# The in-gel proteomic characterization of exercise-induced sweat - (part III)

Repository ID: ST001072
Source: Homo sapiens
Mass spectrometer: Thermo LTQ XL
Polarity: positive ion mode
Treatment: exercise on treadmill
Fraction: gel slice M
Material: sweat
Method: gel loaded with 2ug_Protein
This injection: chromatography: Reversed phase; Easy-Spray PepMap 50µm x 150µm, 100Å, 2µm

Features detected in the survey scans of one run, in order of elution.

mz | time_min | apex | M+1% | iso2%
1834.776 | 8.58 | 2.2e4 | - | -
1486.829 | 8.58 | 1.9e4 | - | -
1386.825 | 8.58 | 1.7e4 | - | -
1392.845 | 8.58 | 1.6e4 | - | -
1814.801 | 8.58 | 1.6e4 | - | -
1970.737 | 8.58 | 1.1e4 | - | -
1124.862 | 8.58 | 1.1e4 | - | -
1482.813 | 8.58 | 1.1e4 | - | -
1137.918 | 8.58 | 1.0e4 | - | -
965.842 | 8.58 | 7.2e3 | - | -
1504.843 | 8.70 | 2.2e4 | - | -
1352.850 | 8.70 | 2.1e4 | - | -
1370.867 | 8.70 | 1.7e4 | - | -
1430.846 | 8.70 | 1.6e4 | - | -
1617.849 | 8.70 | 1.6e4 | - | -
1932.766 | 8.70 | 1.1e4 | - | -
856.983 | 8.70 | 8.3e3 | - | -
1544.902 | 8.83 | 1.9e4 | - | -
1526.829 | 8.83 | 1.9e4 | - | -
1370.934 | 8.83 | 1.8e4 | - | -
1007.901 | 8.83 | 1.5e4 | - | -
1700.795 | 8.83 | 1.5e4 | - | -
1565.825 | 8.83 | 1.4e4 | - | -
1682.780 | 8.83 | 1.4e4 | - | -
622.953 | 8.83 | 1.3e4 | - | -
1830.750 | 8.83 | 9.7e3 | - | -
1772.901 | 8.83 | 9.6e3 | - | -
421.001 | 8.96 | 4.7e4 | - | -
1024.904 | 8.96 | 1.6e4 | - | -
947.924 | 8.96 | 1.5e4 | - | -
1948.765 | 8.96 | 1.4e4 | - | -
1731.846 | 8.96 | 1.1e4 | - | -
1562.920 | 8.96 | 9.8e3 | - | -
1600.829 | 8.96 | 9.2e3 | - | -
867.965 | 8.96 | 6.6e3 | - | -
1216.875 | 9.08 | 3.5e4 | 36 | -
1294.865 | 9.08 | 3.3e4 | 35 | 33
854.986 | 9.08 | 3.3e4 | - | -
850.941 | 9.08 | 2.9e4 | - | -
1678.819 | 9.08 | 2.3e4 | - | -
1388.948 | 9.08 | 2.1e4 | 44 | 46
872.997 | 9.08 | 1.7e4 | - | -
1278.854 | 9.08 | 1.6e4 | - | -
1374.834 | 9.08 | 1.6e4 | - | -
1410.924 | 9.08 | 1.3e4 | - | -
1118.993 | 9.08 | 1.2e4 | - | -
1316.849 | 9.08 | 1.1e4 | - | -
1470.839 | 9.08 | 1.1e4 | - | -
1144.849 | 9.08 | 1.1e4 | - | -
1832.878 | 9.08 | 1.1e4 | - | -
1160.882 | 9.08 | 1.0e4 | - | -
1231.871 | 9.08 | 9.1e3 | - | -
1809.827 | 9.08 | 8.9e3 | - | -
1656.783 | 9.08 | 8.5e3 | - | -
1120.892 | 9.21 | 4.4e4 | - | -
1234.884 | 9.21 | 2.2e4 | - | -
1468.837 | 9.21 | 2.0e4 | - | -
1274.955 | 9.21 | 1.8e4 | - | -
1796.778 | 9.21 | 1.7e4 | - | -
1391.852 | 9.21 | 1.5e4 | - | -
1042.905 | 9.21 | 1.3e4 | - | -
986.990 | 9.21 | 1.3e4 | - | -
1756.797 | 9.21 | 1.3e4 | - | -
1257.870 | 9.21 | 1.2e4 | - | -
1718.886 | 9.21 | 1.2e4 | - | -
1228.965 | 9.34 | 3.1e4 | - | -
815.920 | 9.34 | 2.7e4 | - | -
1251.912 | 9.34 | 1.9e4 | 43 | -
1658.903 | 9.34 | 1.4e4 | - | -
892.906 | 9.34 | 1.4e4 | - | -
1256.943 | 9.34 | 1.4e4 | - | -
740.993 | 9.34 | 1.3e4 | - | -
1292.964 | 9.34 | 1.3e4 | - | -
910.919 | 9.34 | 1.1e4 | - | -
1046.970 | 9.34 | 1.1e4 | - | -
758.928 | 9.34 | 7.5e3 | - | -
891.006 | 9.34 | 7.0e3 | - | -
941.887 | 9.34 | 6.6e3 | - | -
988.888 | 9.47 | 2.5e4 | - | -
1180.870 | 9.47 | 1.6e4 | - | -
833.931 | 9.47 | 1.3e4 | - | -
1122.887 | 9.47 | 1.2e4 | - | -
960.909 | 9.59 | 3.3e4 | - | -
1500.818 | 9.59 | 1.3e4 | - | -
1448.927 | 9.59 | 1.2e4 | - | -
1084.892 | 9.59 | 1.1e4 | - | -
1950.662 | 9.59 | 9.9e3 | - | -
464.965 | 9.59 | 8.0e3 | - | -
1116.871 | 9.72 | 2.1e4 | - | -
1270.933 | 9.72 | 9.3e3 | - | -
1334.934 | 9.72 | 9.0e3 | - | -
1143.876 | 9.72 | 8.8e3 | - | -
1296.768 | 9.72 | 8.7e3 | - | -
577.125 | 9.72 | 8.6e3 | - | -
1722.704 | 9.72 | 8.4e3 | - | -
1874.765 | 9.72 | 8.3e3 | - | -
1074.901 | 9.72 | 7.6e3 | - | -
1444.899 | 9.72 | 6.9e3 | - | -
964.929 | 9.84 | 2.7e4 | - | -
1277.857 | 9.84 | 1.4e4 | - | -
1218.873 | 9.84 | 9.8e3 | - | -
1450.832 | 9.84 | 9.7e3 | - | -
1586.789 | 9.84 | 9.6e3 | - | -
1446.801 | 9.84 | 7.1e3 | - | -
1545.917 | 9.84 | 6.6e3 | - | -
1256.868 | 9.97 | 3.2e4 | - | -
980.818 | 9.97 | 8.9e3 | - | -
698.872 | 9.97 | 8.7e3 | - | -
715.916 | 10.10 | 2.6e4 | - | -
1484.933 | 10.10 | 9.1e3 | - | -
851.967 | 10.10 | 6.6e3 | - | -
945.021 | 10.10 | 6.3e3 | - | -
594.973 | 10.22 | 3.4e4 | - | -
1005.001 | 10.22 | 1.7e4 | - | -
1198.877 | 10.22 | 1.3e4 | - | -
1028.881 | 10.22 | 1.3e4 | - | -
1566.820 | 10.22 | 1.2e4 | - | -
1020.885 | 10.22 | 1.1e4 | - | -
961.912 | 10.22 | 9.1e3 | 77 | -
1275.954 | 10.22 | 9.0e3 | - | -
965.932 | 10.22 | 8.0e3 | - | -
637.022 | 10.22 | 6.7e3 | - | -
1562.787 | 10.22 | 5.9e3 | - | -
558.952 | 10.35 | 2.6e4 | - | -
1604.813 | 10.35 | 8.0e3 | - | -
1410.861 | 10.35 | 7.2e3 | - | -
1316.926 | 10.35 | 6.1e3 | - | -
602.966 | 10.48 | 1.8e4 | - | -
874.895 | 10.48 | 1.8e4 | - | -
1008.896 | 10.48 | 1.6e4 | - | -
1278.845 | 10.48 | 1.2e4 | - | -
1674.797 | 10.48 | 8.8e3 | - | -
989.889 | 10.48 | 8.6e3 | - | -
1213.856 | 10.48 | 8.4e3 | - | -
1776.692 | 10.48 | 7.3e3 | - | -
1164.928 | 10.48 | 5.9e3 | - | -
1118.872 | 10.60 | 8.8e3 | - | -
1162.861 | 10.60 | 8.6e3 | - | -
562.077 | 10.60 | 7.9e3 | - | -
1064.808 | 10.60 | 6.9e3 | - | -
852.935 | 10.60 | 6.0e3 | - | -
462.970 | 10.73 | 2.7e4 | - | -
970.874 | 10.73 | 1.4e4 | - | -
1622.807 | 10.73 | 1.2e4 | - | -
1142.950 | 10.73 | 7.7e3 | - | -
466.991 | 10.86 | 2.4e4 | - | -
1907.715 | 10.86 | 9.5e3 | - | -
1102.977 | 10.86 | 7.3e3 | - | -
1096.885 | 10.98 | 1.5e4 | - | -
1560.799 | 10.98 | 9.2e3 | - | -
1426.812 | 10.98 | 7.9e3 | - | -
1394.814 | 10.98 | 7.1e3 | - | -
1452.833 | 10.98 | 5.7e3 | - | -
713.902 | 10.98 | 5.4e3 | - | -
829.910 | 11.11 | 2.7e4 | 57 | -
1239.859 | 11.11 | 9.4e3 | - | -
1656.779 | 11.11 | 8.0e3 | - | -
464.965 | 11.11 | 7.8e3 | - | -
986.910 | 11.23 | 2.1e4 | - | -
1816.686 | 11.23 | 1.3e4 | - | -
740.917 | 11.23 | 1.0e4 | - | -
1272.836 | 11.23 | 8.1e3 | - | -
366.988 | 11.23 | 6.9e3 | - | -
843.813 | 11.23 | 6.6e3 | - | -
1178.972 | 11.23 | 6.3e3 | - | -
790.959 | 11.23 | 6.3e3 | - | -
624.947 | 11.23 | 6.1e3 | - | -
894.901 | 11.23 | 5.4e3 | - | -
1091.930 | 11.23 | 5.0e3 | - | -
872.920 | 11.36 | 2.7e4 | - | -
984.870 | 11.36 | 2.3e4 | - | -
716.906 | 11.36 | 1.3e4 | - | -
868.899 | 11.36 | 9.4e3 | - | -
758.928 | 11.36 | 8.3e3 | - | -
519.137 | 11.36 | 7.4e3 | - | -
1214.852 | 11.36 | 7.2e3 | - | -
1124.787 | 11.36 | 6.5e3 | - | -
350.946 | 11.48 | 3.6e4 | - | -
522.904 | 11.48 | 2.4e4 | - | -
1134.882 | 11.48 | 1.3e4 | - | -
732.902 | 11.48 | 1.2e4 | - | -
950.814 | 11.48 | 1.2e4 | - | -
1010.870 | 11.48 | 1.1e4 | - | -
1482.806 | 11.48 | 1.1e4 | - | -
1074.903 | 11.48 | 9.4e3 | - | -
596.953 | 11.48 | 9.3e3 | - | -
1046.892 | 11.48 | 7.9e3 | - | -
1296.861 | 11.48 | 7.6e3 | - | -
1199.791 | 11.48 | 6.3e3 | - | -
888.886 | 11.61 | 1.8e4 | - | -
563.931 | 11.61 | 1.7e4 | - | -
1041.842 | 11.61 | 1.6e4 | - | -
467.948 | 11.61 | 1.4e4 | - | -
964.881 | 11.61 | 1.3e4 | - | -
1503.835 | 11.61 | 1.3e4 | - | -
1278.852 | 11.61 | 1.0e4 | - | -
576.963 | 11.61 | 9.5e3 | - | -
372.099 | 11.61 | 8.5e3 | - | -
929.836 | 11.61 | 8.3e3 | - | -
1099.845 | 11.61 | 7.9e3 | - | -
1368.804 | 11.61 | 7.1e3 | - | -
1330.872 | 11.61 | 6.7e3 | - | -
746.886 | 11.61 | 6.6e3 | - | -
447.115 | 11.61 | 6.5e3 | - | -
1231.872 | 11.61 | 6.2e3 | - | -
1101.908 | 11.61 | 6.0e3 | - | -
1142.874 | 11.74 | 2.8e4 | - | -
1212.853 | 11.74 | 2.6e4 | - | -
352.942 | 11.74 | 2.2e4 | - | -
1104.879 | 11.74 | 2.2e4 | - | -
1210.860 | 11.74 | 1.5e4 | - | -
850.886 | 11.74 | 1.3e4 | - | -
707.837 | 11.74 | 1.2e4 | - | -
1002.878 | 11.74 | 1.2e4 | - | -
618.933 | 11.74 | 1.1e4 | - | -
1599.759 | 11.74 | 1.1e4 | - | -
1407.873 | 11.74 | 1.1e4 | - | -
462.943 | 11.74 | 1.0e4 | - | -
1349.876 | 11.74 | 7.8e3 | - | -
468.910 | 11.74 | 7.7e3 | - | -
400.983 | 11.74 | 7.6e3 | - | -
1001.868 | 11.74 | 7.5e3 | - | -
1506.839 | 11.74 | 7.4e3 | - | -
370.953 | 11.74 | 6.3e3 | - | -
968.903 | 11.87 | 4.5e4 | - | -
1054.897 | 11.87 | 4.2e4 | 23 | -
1095.951 | 11.87 | 2.5e4 | - | -
838.858 | 11.87 | 1.8e4 | - | -
811.874 | 11.87 | 1.7e4 | - | -
927.848 | 11.87 | 1.5e4 | - | -
812.942 | 11.87 | 1.3e4 | - | -
693.916 | 11.87 | 1.3e4 | - | -
1467.849 | 11.87 | 1.2e4 | - | -
1521.868 | 11.87 | 1.1e4 | - | -
443.948 | 11.87 | 9.1e3 | - | -
1157.827 | 11.87 | 9.1e3 | - | -
947.849 | 11.87 | 8.9e3 | - | -
611.855 | 11.87 | 8.0e3 | - | -
867.965 | 11.87 | 6.8e3 | - | -
794.854 | 11.87 | 6.4e3 | - | -
584.879 | 11.87 | 5.4e3 | - | -
544.963 | 12.00 | 4.6e4 | - | -
675.905 | 12.00 | 4.4e4 | - | -
950.892 | 12.00 | 3.8e4 | 24 | -
827.895 | 12.00 | 3.4e4 | - | -
963.947 | 12.00 | 2.7e4 | - | -
990.884 | 12.00 | 2.6e4 | - | -
1100.906 | 12.00 | 2.2e4 | - | -
789.898 | 12.00 | 1.9e4 | - | -
1060.914 | 12.00 | 1.8e4 | - | -
724.864 | 12.00 | 1.4e4 | - | -
1366.916 | 12.00 | 1.4e4 | - | -
816.914 | 12.00 | 1.3e4 | - | -
1236.876 | 12.00 | 1.2e4 | - | -
448.981 | 12.00 | 1.2e4 | - | -
368.984 | 12.00 | 1.1e4 | - | -
940.905 | 12.00 | 1.1e4 | - | -
488.973 | 12.00 | 1.0e4 | - | -
1325.856 | 12.00 | 9.9e3 | 117 | -
922.894 | 12.00 | 9.8e3 | - | -
693.993 | 12.00 | 9.5e3 | - | -
977.789 | 12.00 | 8.4e3 | - | -
698.875 | 12.00 | 8.0e3 | - | -
727.971 | 12.00 | 7.0e3 | - | -
873.924 | 12.00 | 4.9e3 | - | -
928.910 | 12.12 | 4.3e4 | 22 | -
1461.886 | 12.12 | 3.1e4 | - | -
556.957 | 12.12 | 2.9e4 | - | -
1238.856 | 12.12 | 2.5e4 | - | -
1347.892 | 12.12 | 2.1e4 | - | -
1233.901 | 12.12 | 2.0e4 | - | -
1042.905 | 12.12 | 1.7e4 | - | -
579.923 | 12.12 | 1.6e4 | - | -
464.938 | 12.12 | 1.5e4 | - | -
941.885 | 12.12 | 1.2e4 | - | -
1094.888 | 12.12 | 1.2e4 | - | -
948.919 | 12.12 | 1.2e4 | - | -
1119.908 | 12.12 | 1.0e4 | - | -
1114.876 | 12.12 | 9.2e3 | - | -
1064.883 | 12.12 | 8.4e3 | - | -
925.875 | 12.12 | 7.4e3 | - | -
620.924 | 12.12 | 6.9e3 | - | -
1036.889 | 12.12 | 6.0e3 | - | -
373.005 | 12.12 | 5.9e3 | - | -
1330.809 | 12.12 | 5.8e3 | - | -
1191.933 | 12.24 | 4.2e4 | 32 | 29
784.943 | 12.24 | 4.0e4 | - | -
658.955 | 12.24 | 3.3e4 | - | -
1196.888 | 12.24 | 3.0e4 | 34 | -
1466.844 | 12.24 | 2.0e4 | - | -
676.966 | 12.24 | 1.7e4 | - | -
354.995 | 12.24 | 1.6e4 | - | -
1594.803 | 12.24 | 1.4e4 | - | -
1232.858 | 12.24 | 1.1e4 | - | -
969.907 | 12.24 | 1.1e4 | 77 | -
1370.935 | 12.24 | 1.1e4 | - | -
1731.844 | 12.24 | 9.8e3 | 85 | -
1620.910 | 12.24 | 8.4e3 | - | -
1864.771 | 12.24 | 7.8e3 | - | -
794.929 | 12.24 | 7.6e3 | - | -
1254.844 | 12.24 | 7.3e3 | - | -
921.978 | 12.24 | 7.1e3 | - | -
468.987 | 12.36 | 3.2e4 | - | -
806.925 | 12.36 | 1.5e4 | - | -
1350.946 | 12.36 | 1.3e4 | - | -
692.933 | 12.36 | 1.2e4 | - | -
1156.941 | 12.36 | 9.7e3 | - | -
1480.912 | 12.36 | 8.3e3 | - | -
701.946 | 12.36 | 7.5e3 | - | -
850.963 | 12.49 | 4.0e4 | - | -
1210.954 | 12.49 | 1.8e4 | - | -
450.976 | 12.49 | 1.8e4 | - | -
1008.971 | 12.49 | 1.5e4 | - | -
868.976 | 12.49 | 1.5e4 | - | -
1122.964 | 12.49 | 1.5e4 | - | -
1348.834 | 12.49 | 1.3e4 | - | -
801.970 | 12.49 | 1.2e4 | - | -
1229.969 | 12.49 | 1.1e4 | 110 | -
580.000 | 12.49 | 9.6e3 | - | -
1462.892 | 12.49 | 9.6e3 | - | -
1024.941 | 12.49 | 9.6e3 | - | -
967.002 | 12.61 | 3.7e4 | - | -
542.987 | 12.61 | 2.6e4 | - | -
1096.959 | 12.61 | 2.6e4 | - | -
945.020 | 12.61 | 1.8e4 | - | -
1100.982 | 12.61 | 1.8e4 | - | -
990.962 | 12.61 | 1.8e4 | - | -
1236.958 | 12.61 | 1.7e4 | - | -
1328.970 | 12.61 | 1.6e4 | - | -
1214.977 | 12.61 | 1.5e4 | - | -
1144.944 | 12.61 | 1.1e4 | - | -
1080.995 | 12.73 | 3.6e4 | - | -
1102.977 | 12.73 | 2.1e4 | - | -
853.010 | 12.73 | 1.6e4 | - | -
1372.926 | 12.73 | 1.5e4 | - | -
603.044 | 12.73 | 1.4e4 | - | -
964.961 | 12.73 | 1.2e4 | - | -
968.975 | 12.73 | 1.1e4 | - | -
1098.960 | 12.73 | 1.0e4 | - | -
721.006 | 12.86 | 4.7e4 | - | -
970.973 | 12.86 | 3.4e4 | - | -
982.968 | 12.86 | 2.7e4 | - | -
717.035 | 12.86 | 2.6e4 | - | -
856.981 | 12.86 | 2.3e4 | - | -
586.038 | 12.86 | 1.1e4 | - | -
566.029 | 12.98 | 3.4e4 | - | -
618.095 | 12.98 | 2.3e4 | - | -
697.052 | 12.98 | 1.2e4 | - | -
1238.945 | 12.98 | 1.0e4 | - | -
599.050 | 13.10 | 3.1e4 | - | -
870.970 | 13.10 | 1.5e4 | - | -
833.024 | 13.10 | 1.1e4 | - | -
696.999 | 13.18 | 1.4e4 | - | -
875.067 | 13.26 | 2.0e4 | - | -
982.070 | 13.26 | 1.6e4 | - | -
412.976 | 13.26 | 1.6e4 | - | -
704.978 | 13.33 | 1.9e4 | - | -
377.092 | 13.33 | 1.8e4 | - | -
621.032 | 13.33 | 1.2e4 | - | -
853.084 | 13.43 | 4.7e4 | - | -
1003.049 | 13.43 | 3.3e4 | - | -
741.013 | 13.43 | 2.9e4 | - | -
971.059 | 13.43 | 2.4e4 | - | -
446.109 | 13.43 | 1.7e4 | - | -
981.069 | 13.53 | 3.8e4 | - | -
683.011 | 13.53 | 2.7e4 | - | -
696.986 | 13.53 | 1.9e4 | - | -
867.078 | 13.53 | 1.8e4 | - | -
682.996 | 13.66 | 3.1e4 | - | -
355.110 | 13.66 | 1.5e4 | - | -
873.092 | 13.71 | 3.6e4 | - | -
594.137 | 13.71 | 2.8e4 | - | -
702.999 | 13.71 | 2.5e4 | - | -
1217.130 | 13.71 | 2.4e4 | - | -
619.027 | 13.71 | 2.4e4 | - | -
556.975 | 13.71 | 1.9e4 | - | -
679.045 | 13.71 | 1.8e4 | - | -
949.075 | 13.81 | 4.7e4 | - | -
659.054 | 13.81 | 4.6e4 | - | -
603.062 | 13.81 | 3.9e4 | - | -
825.031 | 13.81 | 3.3e4 | - | -
559.051 | 13.81 | 3.1e4 | - | -
951.054 | 13.81 | 2.6e4 | - | -
1239.122 | 13.81 | 2.3e4 | - | -
614.993 | 13.81 | 1.8e4 | - | -
673.029 | 13.94 | 4.4e4 | - | -
553.111 | 13.94 | 4.2e4 | - | -
957.111 | 13.94 | 4.0e4 | 53 | -
566.142 | 13.94 | 3.9e4 | - | -
1195.158 | 13.94 | 3.5e4 | - | -
925.123 | 13.94 | 3.5e4 | - | -
1097.183 | 13.94 | 3.1e4 | 69 | 62
404.977 | 13.94 | 2.1e4 | - | -
845.123 | 13.94 | 2.0e4 | - | -
625.044 | 13.94 | 1.8e4 | - | -
879.091 | 13.94 | 1.7e4 | - | -
357.949 | 13.94 | 1.4e4 | - | -
690.059 | 14.06 | 4.6e4 | - | -
611.039 | 14.06 | 4.4e4 | - | -
947.104 | 14.06 | 3.2e4 | - | -
